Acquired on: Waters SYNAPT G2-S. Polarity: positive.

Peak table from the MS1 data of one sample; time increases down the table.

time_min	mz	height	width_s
6.60	185.1149	8.2e2	44
6.60	422.7617	7.3e2	37
6.60	103.9560	6.4e2	91
6.65	813.6555	1.2e3	34
6.65	130.9666	8.9e2	34
6.65	156.8900	7.1e2	69
6.65	367.1941	6.2e2	49
6.71	810.6584	1.4e3	29
6.71	847.3729	1.3e3	20
6.71	184.8859	1.0e3	57
6.71	131.9510	6.9e2	34
6.71	250.9004	6.8e2	25
6.80	191.9410	8.8e2	58
6.80	715.0340	8.1e2	25
6.85	812.6686	9.9e2	61
6.93	849.0478	1.3e3	29
6.93	236.9388	8.9e2	49
6.93	179.0646	6.2e2	44
6.99	811.5979	1.5e3	61
6.99	118.0656	7.0e2	74
7.07	762.5885	1.4e3	32
7.07	748.5010	1.1e3	29
7.07	778.5656	1.0e3	78
7.07	816.6917	9.2e2	66
7.07	143.9592	4.6e2	37
7.07	263.1630	4.2e2	46
7.13	463.2685	1.3e3	36
7.13	813.9570	7.8e2	41
7.13	426.3166	7.1e2	66
7.13	413.3107	5.9e2	25
7.13	554.2467	5.5e2	24
7.19	480.2762	1.5e3	32
7.19	748.2489	7.6e2	66
7.27	847.8180	8.5e2	32
7.27	337.2516	7.4e2	25
7.33	119.0863	6.5e2	37
7.33	112.9675	5.0e2	54
7.47	538.2784	1.6e3	32
7.47	788.6786	1.2e3	34
7.47	173.0790	1.0e3	98
7.47	215.8900	6.2e2	78
7.47	279.0953	5.7e2	34
7.47	321.2099	5.3e2	24
7.55	217.1048	1.2e3	107
7.55	187.1273	5.5e2	41
7.61	233.1525	1.5e3	25
7.61	215.1264	9.8e2	42
7.61	776.5498	7.0e2	37
7.61	273.1670	5.1e2	58
7.67	815.6834	1.4e3	46
7.67	335.1826	9.3e2	24
7.67	377.2288	8.9e2	29
7.67	764.5260	8.9e2	37
7.67	769.5557	7.4e2	46
7.67	135.1166	6.6e2	34
7.75	305.1739	5.2e2	41
7.81	335.2202	1.3e3	33
7.81	319.1901	7.5e2	32
7.81	361.2343	7.5e2	21
7.81	220.1129	6.1e2	61
7.81	758.5792	6.0e2	58
7.89	827.5292	1.5e3	29
7.89	333.2038	1.2e3	46
7.95	359.2200	1.5e3	21
7.95	385.3323	1.3e3	43
7.95	750.5376	1.1e3	17
7.95	549.9978	1.1e3	29
7.95	832.5864	1.1e3	91
7.95	638.3712	7.7e2	29
7.95	199.1806	5.8e2	58
8.03	165.9913	6.7e2	65
8.09	117.9599	1.2e3	116
8.09	235.1687	7.4e2	24
8.16	506.3591	9.0e2	103
10.58	710.9473	1.4e3	38
10.86	759.7004	1.3e3	29
11.00	755.9811	1.5e3	32
11.00	753.4650	1.5e3	46
11.12	735.2656	1.5e3	20
11.26	718.1275	1.5e3	37
11.26	761.4964	1.3e3	24
11.40	829.5416	1.5e3	34
11.40	727.4622	1.5e3	69
11.40	279.0942	1.3e3	32
11.40	793.4986	1.2e3	41
11.40	317.1204	1.1e3	29
11.40	679.4238	1.0e3	16
11.40	745.8826	9.8e2	53
11.48	712.4624	1.4e3	54
11.48	215.1261	1.2e3	20
11.48	723.4758	9.7e2	25
11.60	816.5320	1.2e3	37
11.60	709.4699	1.0e3	20
11.60	830.5264	9.6e2	41
11.82	809.5312	1.0e3	33
11.88	773.5102	1.4e3	45
11.88	810.5373	1.3e3	57
11.88	730.4793	1.1e3	24
11.96	743.4979	1.5e3	41
11.96	729.4652	1.5e3	41
